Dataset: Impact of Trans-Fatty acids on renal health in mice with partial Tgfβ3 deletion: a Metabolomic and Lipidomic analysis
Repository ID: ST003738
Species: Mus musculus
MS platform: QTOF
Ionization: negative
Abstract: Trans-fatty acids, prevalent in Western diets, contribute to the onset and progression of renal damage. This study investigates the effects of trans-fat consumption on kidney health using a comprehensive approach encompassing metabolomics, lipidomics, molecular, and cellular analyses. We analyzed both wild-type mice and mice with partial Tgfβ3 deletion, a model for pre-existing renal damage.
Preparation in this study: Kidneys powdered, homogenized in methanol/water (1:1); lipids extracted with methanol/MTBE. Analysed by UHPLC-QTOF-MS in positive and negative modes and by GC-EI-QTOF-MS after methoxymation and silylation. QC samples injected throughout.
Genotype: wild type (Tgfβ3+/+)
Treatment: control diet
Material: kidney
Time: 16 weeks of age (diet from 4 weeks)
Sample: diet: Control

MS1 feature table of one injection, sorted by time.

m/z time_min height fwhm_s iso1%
706.429 4.04 1.3e3 14 -
221.972 4.04 1.2e3 29 -
650.351 4.06 1.0e3 8 -
119.010 4.08 1.6e3 19 -
409.273 4.09 1.4e3 20 -
166.995 4.11 1.9e3 139 -
692.414 4.13 1.5e3 17 44
664.348 4.14 2.4e3 16 47
636.384 4.14 1.4e3 18 42
262.912 4.14 1.2e3 204 -
762.454 4.14 1.1e3 22 -
158.940 4.14 1.0e3 87 -
650.366 4.16 1.4e3 13 -
634.370 4.16 9.6e2 35 -
419.256 4.19 2.4e3 15 33
638.369 4.19 1.3e3 18 -
176.950 4.19 1.3e3 159 -
229.010 4.19 9.6e2 36 -
473.284 4.23 1.6e3 27 -
888.522 4.26 1.0e3 57 -
281.964 4.26 9.8e2 12 -
732.443 4.26 9.6e2 35 -
604.361 4.28 2.6e3 12 41
914.538 4.28 1.5e3 124 -
253.999 4.28 9.9e2 25 -
132.906 4.28 9.7e2 132 -
149.908 4.29 2.2e3 463 -
256.934 4.29 1.1e3 12 -
235.925 4.31 1.7e3 16 -
694.422 4.33 1.2e3 15 50
299.259 4.33 9.7e2 10 -
164.930 4.36 1.4e3 57 -
492.186 4.38 1.3e3 12 -
165.041 4.38 1.2e3 106 -
547.094 4.39 2.2e3 11 -
357.172 4.39 1.5e3 13 -
518.091 4.39 1.3e3 10 44
708.411 4.39 1.3e3 17 -
436.133 4.39 1.3e3 11 -
652.101 4.39 1.2e3 335 -
391.135 4.39 1.1e3 13 -
491.246 4.39 9.7e2 10 -
403.228 4.41 2.6e3 11 -
594.217 4.41 2.6e3 12 61
580.362 4.41 2.3e3 13 48
365.210 4.41 1.8e3 9 -
481.207 4.41 1.7e3 10 33
460.213 4.41 1.5e3 18 -
313.182 4.41 1.4e3 13 -
256.236 4.41 1.3e3 5 -
563.091 4.41 1.3e3 15 40
469.150 4.41 1.1e3 11 -
437.232 4.41 1.0e3 12 -
455.207 4.41 1.0e3 14 -
551.087 4.43 1.4e3 54 -
463.231 4.43 1.4e3 13 -
422.153 4.43 1.3e3 5 -
418.164 4.43 1.1e3 11 -
549.101 4.43 1.0e3 12 -
520.199 4.43 1.0e3 10 -
385.192 4.44 1.2e3 13 -
625.105 4.44 1.1e3 305 55
248.964 4.44 1.0e3 66 -
451.284 4.46 2.0e3 14 -
778.485 4.46 1.0e3 22 -
644.393 4.48 9.8e2 15 -
651.104 4.49 1.8e3 391 -
890.535 4.49 1.1e3 63 -
594.378 4.51 2.3e3 11 35
172.867 4.53 1.1e3 41 -
650.400 4.53 9.5e2 15 -
852.557 4.59 1.0e3 57 -
916.552 4.61 1.2e3 110 -
630.378 4.66 2.9e3 17 32
256.934 4.66 1.2e3 10 -
255.943 4.66 9.6e2 52 -
329.248 4.69 1.3e3 10 -
502.224 4.71 3.1e3 11 -
86.954 4.73 1.1e3 38 -
186.935 4.76 1.1e3 70 -
444.018 4.78 9.6e2 7 -
471.333 4.81 1.4e3 14 -
644.393 4.84 2.6e3 11 41
256.953 4.86 2.0e3 27 -
590.347 4.86 9.5e2 16 -
256.933 4.88 1.0e3 6 -
225.026 4.89 2.2e3 193 -
653.101 4.89 1.0e3 189 -
443.224 4.91 3.2e3 11 27
429.244 4.91 1.3e3 11 -
391.220 4.91 1.0e3 15 -
458.198 4.93 2.9e3 10 33
472.177 4.93 2.3e3 12 39
415.228 4.93 2.0e3 12 -
620.232 4.93 1.4e3 11 51
573.110 4.93 1.1e3 13 -
330.978 4.93 9.6e2 24 -
580.226 4.94 1.9e3 11 44
535.303 4.96 2.7e3 8 39
500.227 4.96 1.6e3 8 -
299.024 4.96 1.3e3 157 -
590.254 4.96 1.1e3 11 -
648.154 4.98 2.2e3 9 -
429.190 4.98 1.6e3 14 -
482.166 4.98 1.5e3 11 -
794.082 4.98 1.4e3 10 67
484.164 4.98 1.0e3 8 -
531.188 4.98 9.6e2 6 -
447.271 4.99 3.1e3 8 28
570.209 4.99 2.8e3 10 40
445.274 4.99 1.1e3 10 -
403.307 4.99 9.7e2 8 -
844.504 5.04 1.4e3 94 -
114.949 5.04 1.1e3 107 -
256.949 5.06 1.7e3 7 -
656.394 5.13 1.5e3 20 -
501.344 5.18 1.2e3 13 -
846.514 5.19 1.3e3 117 62
221.972 5.19 1.1e3 26 -
202.930 5.19 1.0e3 165 -
256.934 5.21 1.1e3 13 -
578.084 5.21 1.0e3 258 -
652.106 5.21 9.7e2 7 -
310.986 5.24 1.0e3 9 -
183.010 5.24 9.9e2 159 -
288.910 5.28 9.9e2 46 -
119.010 5.31 1.2e3 12 -
431.006 5.31 1.1e3 91 -
86.954 5.33 1.0e3 375 -
196.970 5.41 1.6e3 383 -
533.293 5.44 1.8e3 14 55
239.905 5.46 2.0e3 380 -
256.934 5.46 1.4e3 18 -
182.955 5.49 1.1e3 292 -
330.978 5.53 1.1e3 39 -
371.005 5.53 9.5e2 79 -
173.871 5.56 2.6e3 710 -
327.961 5.56 9.7e2 58 -
786.492 5.58 1.3e3 70 48
896.528 5.58 1.2e3 68 64
784.476 5.59 1.6e3 26 -
281.966 5.59 1.3e3 95 -
119.010 5.59 1.2e3 6 -
256.954 5.61 2.2e3 124 -
874.536 5.63 1.6e3 98 -
336.861 5.63 1.6e3 265 -
426.968 5.63 9.4e2 105 -
238.980 5.64 1.1e3 69 -
225.917 5.71 1.4e3 309 -
596.393 5.71 9.9e2 18 -
235.925 5.73 2.2e3 31 -
349.127 5.73 1.0e3 360 -
255.944 5.73 1.0e3 36 -
872.528 5.74 2.3e3 36 51
158.940 5.76 9.4e2 86 -
828.502 5.79 1.8e3 64 -
152.900 5.83 1.3e3 29 -
236.950 5.83 1.2e3 34 -
876.546 5.83 1.0e3 98 -
830.517 5.84 2.0e3 67 -
130.888 5.89 1.3e3 57 -
866.575 5.91 1.7e3 48 -
256.935 5.94 1.3e3 32 -
551.359 5.94 1.1e3 12 -
918.568 5.96 9.4e2 94 -
670.409 5.98 1.4e3 22 35
331.028 5.98 1.3e3 65 -
867.579 5.98 1.1e3 59 -
176.949 5.98 1.1e3 17 -
255.943 5.98 9.8e2 47 -
164.930 6.01 1.4e3 77 -
119.009 6.01 1.1e3 14 -
207.920 6.01 9.6e2 44 -
221.974 6.03 1.3e3 9 -
253.999 6.03 9.4e2 66 -
221.972 6.04 1.3e3 60 -
608.039 6.06 1.7e3 442 -
479.320 6.08 1.5e3 12 -
810.493 6.09 1.7e3 50 53
684.425 6.09 1.7e3 12 43
207.978 6.11 1.2e3 7 -
860.524 6.11 1.0e3 78 -
330.977 6.13 1.1e3 42 -
842.514 6.16 1.4e3 69 -
504.066 6.18 1.1e3 145 -
218.884 6.18 1.0e3 20 -
243.889 6.18 1.0e3 220 -
417.244 6.26 2.9e3 9 -
152.899 6.26 1.3e3 213 -
464.164 6.26 1.2e3 13 -
622.248 6.28 2.4e3 13 45
431.260 6.28 2.0e3 12 -
491.262 6.28 1.3e3 13 -
546.123 6.28 1.3e3 13 -
385.202 6.28 1.1e3 17 -
520.217 6.28 9.5e2 12 -
575.126 6.29 1.3e3 13 -
509.237 6.29 1.2e3 16 -
446.195 6.29 1.1e3 9 -
419.166 6.29 1.1e3 11 -
280.983 6.29 1.0e3 114 -
844.515 6.29 1.0e3 23 -
591.120 6.29 9.9e2 13 -
488.244 6.31 9.8e2 14 -
898.543 6.38 1.7e3 129 -
730.466 6.39 1.0e3 16 -
195.913 6.39 1.0e3 189 -
931.519 6.43 1.4e3 18 -
890.570 6.46 1.0e3 70 -
899.546 6.46 9.4e2 130 -
256.934 6.48 1.5e3 48 -
186.934 6.53 1.1e3 202 -
577.085 6.54 1.9e3 475 -
933.536 6.54 9.7e2 55 60
768.483 6.56 1.0e3 52 -
860.535 6.56 9.5e2 16 -
234.913 6.58 9.3e2 101 -
336.859 6.59 1.2e3 10 -
100.953 6.61 1.5e3 51 -
818.515 6.61 1.3e3 47 -
856.523 6.63 9.3e2 44 -
914.572 6.64 1.5e3 69 -
156.997 6.64 1.2e3 264 -
119.010 6.66 1.1e3 9 -
164.930 6.71 1.2e3 68 -
327.034 6.73 1.2e3 36 -
503.067 6.74 2.2e3 480 -
132.906 6.74 9.4e2 128 -
253.920 6.76 2.8e3 299 -
131.897 6.76 1.2e3 48 -
210.986 6.76 9.4e2 50 -
248.964 6.78 1.0e3 39 -
236.950 6.79 1.5e3 98 -
336.861 6.83 1.2e3 30 -
784.478 6.84 1.0e3 25 53
666.006 6.84 9.4e2 436 -
327.962 6.86 9.9e2 72 -
221.973 6.89 1.4e3 28 -
242.977 6.91 1.1e3 217 -
756.482 6.96 1.1e3 31 61
846.544 6.98 1.1e3 59 50
873.533 6.99 9.5e2 20 -
207.977 7.01 1.2e3 112 -
299.024 7.01 1.0e3 152 -
433.966 7.04 1.3e3 454 -
401.975 7.04 1.2e3 325 -
164.932 7.06 1.3e3 12 -
184.877 7.09 1.0e3 10 -
195.913 7.14 1.1e3 199 -
758.496 7.16 1.1e3 18 -
235.926 7.18 2.5e3 35 -
262.859 7.18 1.6e3 384 -
225.003 7.18 1.4e3 257 -
829.538 7.18 9.8e2 64 -
339.988 7.19 3.1e3 493 -
336.862 7.24 1.1e3 23 -
256.948 7.26 1.6e3 6 -
281.966 7.26 1.4e3 68 -
402.976 7.26 1.3e3 163 -
828.535 7.28 1.7e3 72 -
292.980 7.28 1.0e3 36 -
377.949 7.31 9.5e2 154 -
281.968 7.34 1.1e3 27 -
235.926 7.36 2.2e3 14 -
430.007 7.39 2.3e3 295 -
856.502 7.39 1.8e3 28 -
237.020 7.41 1.5e3 344 -
100.953 7.41 1.4e3 26 -
256.934 7.41 1.4e3 19 -
176.949 7.41 1.3e3 19 -
158.940 7.43 9.7e2 57 -
283.009 7.44 1.5e3 260 -
814.522 7.48 3.0e3 73 -
256.953 7.49 1.8e3 132 -
218.885 7.49 9.9e2 26 -
772.510 7.51 1.1e3 20 -
336.860 7.56 1.2e3 19 -
856.514 7.56 1.1e3 43 -
736.517 7.59 1.6e3 14 68
376.951 7.61 1.4e3 142 -
900.569 7.63 2.2e3 55 -
221.972 7.63 1.3e3 25 -
180.902 7.68 2.1e3 10 -
901.568 7.69 1.4e3 33 -
902.575 7.69 1.4e3 79 -
896.530 7.69 1.3e3 36 -
756.482 7.73 2.2e3 15 45
100.953 7.73 1.3e3 17 -
826.522 7.74 1.5e3 69 -
236.950 7.74 1.3e3 11 -
99.945 7.74 1.1e3 26 -
456.008 7.74 1.0e3 56 -
894.606 7.76 1.2e3 63 61
431.045 7.76 9.5e2 126 -
281.963 7.76 9.4e2 12 -
770.497 7.81 2.1e3 24 52
119.010 7.86 1.2e3 10 -
336.862 7.88 1.0e3 10 -
714.472 7.88 9.5e2 59 -
931.520 7.88 9.3e2 21 -
882.548 7.89 2.3e3 107 -
207.976 7.89 1.2e3 113 -
579.390 7.91 2.0e3 11 39
815.526 7.91 1.4e3 85 -
310.931 7.91 1.0e3 76 -
368.006 7.96 1.2e3 253 -
858.543 7.98 2.8e3 58 -
725.122 7.98 2.0e3 178 -
221.971 7.99 1.1e3 8 -
802.518 8.01 1.6e3 50 -
794.497 8.04 1.3e3 87 -
859.548 8.04 1.2e3 122 -
129.867 8.04 9.7e2 44 -
846.549 8.08 1.1e3 52 -
803.523 8.08 1.0e3 38 -
738.472 8.09 9.8e2 37 -
448.977 8.11 1.6e3 184 -
307.969 8.11 1.0e3 244 -
235.926 8.13 2.6e3 31 -
221.975 8.13 1.5e3 10 -
883.552 8.13 1.3e3 115 -
336.861 8.14 1.1e3 9 -
284.987 8.16 1.1e3 209 -
369.012 8.18 1.1e3 175 -
835.555 8.19 1.2e3 14 -
836.551 8.19 1.0e3 17 -
322.887 8.21 1.1e3 169 -
263.866 8.23 1.6e3 419 -
281.966 8.24 1.3e3 72 -
100.953 8.26 1.6e3 34 -
99.945 8.26 9.8e2 26 -
357.028 8.28 2.4e3 494 -
890.572 8.28 1.0e3 58 66
726.119 8.29 1.5e3 200 -
172.867 8.31 1.2e3 250 -
830.553 8.33 2.5e3 55 -
699.123 8.33 9.9e2 196 -
744.048 8.34 2.0e3 192 -
672.027 8.38 1.2e3 273 -
248.962 8.39 1.1e3 70 -
885.566 8.39 1.0e3 72 -
164.930 8.41 1.5e3 121 -
796.513 8.43 2.7e3 25 50
740.087 8.43 1.2e3 179 55
522.994 8.43 1.1e3 180 -
218.884 8.43 1.0e3 39 -
756.076 8.44 2.2e3 309 -
596.011 8.44 1.7e3 411 -
255.233 8.44 9.4e2 59 -
126.936 8.46 1.0e3 31 -
831.557 8.48 1.2e3 56 -
243.890 8.48 1.1e3 73 -
727.118 8.51 1.4e3 176 -
158.940 8.51 1.0e3 59 -
235.925 8.53 2.6e3 13 -
221.975 8.53 1.3e3 13 -
456.008 8.54 1.0e3 85 -
226.967 8.54 1.0e3 30 -
299.022 8.56 1.0e3 11 -
336.861 8.58 1.2e3 63 -
917.540 8.63 1.2e3 22 -
285.928 8.63 9.4e2 134 -
180.917 8.66 1.7e3 240 -
745.049 8.69 1.2e3 168 -
355.987 8.71 1.8e3 478 35
239.907 8.71 1.5e3 8 -
451.970 8.73 1.2e3 225 -
256.011 8.73 9.8e2 37 -
414.005 8.73 9.3e2 50 -
330.954 8.74 1.9e3 183 -
533.023 8.76 2.9e3 486 -
182.897 8.76 1.2e3 205 -
856.503 8.76 1.1e3 39 -
884.562 8.78 1.6e3 146 -
431.006 8.78 1.0e3 207 -
221.970 8.79 1.3e3 6 -
144.943 8.79 1.1e3 334 -
296.992 8.79 1.1e3 331 -
371.958 8.79 1.0e3 184 -
381.988 8.81 2.9e3 465 -
465.920 8.83 1.4e3 107 -
236.950 8.83 1.4e3 174 -
810.526 8.83 1.1e3 46 -
712.457 8.86 1.0e3 16 -
99.945 8.88 9.5e2 20 -
460.002 8.89 2.6e3 488 31
100.953 8.89 1.5e3 14 -
772.510 8.89 1.2e3 30 -
467.917 8.91 1.0e3 138 -
774.525 8.91 1.0e3 25 -
117.932 8.91 9.7e2 140 -
956.979 8.94 1.4e3 19 82
670.030 8.96 1.5e3 328 -
886.577 8.96 1.3e3 53 -
817.542 8.98 1.7e3 44 -
504.066 8.98 1.0e3 112 -
799.530 8.98 9.4e2 35 -
370.004 8.99 2.8e3 476 -
521.993 9.01 2.6e3 187 -
523.990 9.01 1.4e3 186 -
